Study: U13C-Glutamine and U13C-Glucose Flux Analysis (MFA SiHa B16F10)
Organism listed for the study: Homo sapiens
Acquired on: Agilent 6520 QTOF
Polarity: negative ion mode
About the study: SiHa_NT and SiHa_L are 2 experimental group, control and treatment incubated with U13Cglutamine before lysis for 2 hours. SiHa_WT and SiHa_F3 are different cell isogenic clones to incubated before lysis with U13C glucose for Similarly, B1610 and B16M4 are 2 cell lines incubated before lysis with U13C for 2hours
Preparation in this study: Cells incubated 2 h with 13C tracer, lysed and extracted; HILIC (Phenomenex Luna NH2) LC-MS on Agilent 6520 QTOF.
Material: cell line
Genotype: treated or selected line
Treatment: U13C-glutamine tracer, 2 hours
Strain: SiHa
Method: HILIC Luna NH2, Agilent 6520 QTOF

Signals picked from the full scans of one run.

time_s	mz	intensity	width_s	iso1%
265	284.036	1.5e3	5	-
265	247.052	1.3e3	9	-
265	61.989	1.0e3	19	-
266	226.074	1.2e3	7	-
266	353.133	1.0e3	6	-
267	465.165	2.3e3	9	-
268	359.122	1.9e3	56	-
268	400.127	1.1e3	10	-
268	317.120	1.1e3	25	-
269	169.070	1.2e3	21	-
269	291.098	1.2e3	7	-
269	309.168	1.1e3	19	-
269	424.201	1.1e3	17	-
270	210.075	2.5e3	68	-
270	243.077	1.1e3	19	-
270	244.137	1.1e3	30	-
271	273.100	1.0e3	18	-
272	873.555	1.9e3	14	-
272	226.065	1.0e3	7	-
273	358.145	1.1e3	11	-
273	766.534	1.0e3	21	-
274	185.154	2.4e3	35	-
274	295.140	1.2e3	7	-
274	899.573	1.1e3	24	52
275	329.147	1.4e3	43	-
275	840.578	1.3e3	8	-
275	302.102	1.1e3	46	-
276	466.179	2.0e3	7	-
276	357.152	1.9e3	21	-
276	407.157	1.8e3	10	-
277	479.175	1.6e3	38	-
277	286.101	1.3e3	24	-
278	150.056	2.7e3	43	-
278	738.506	1.5e3	32	-
278	312.019	1.4e3	50	-
279	272.103	2.3e3	40	-
279	235.181	1.6e3	58	-
279	146.080	1.2e3	56	-
279	601.233	1.1e3	29	-
279	169.072	1.0e3	7	-
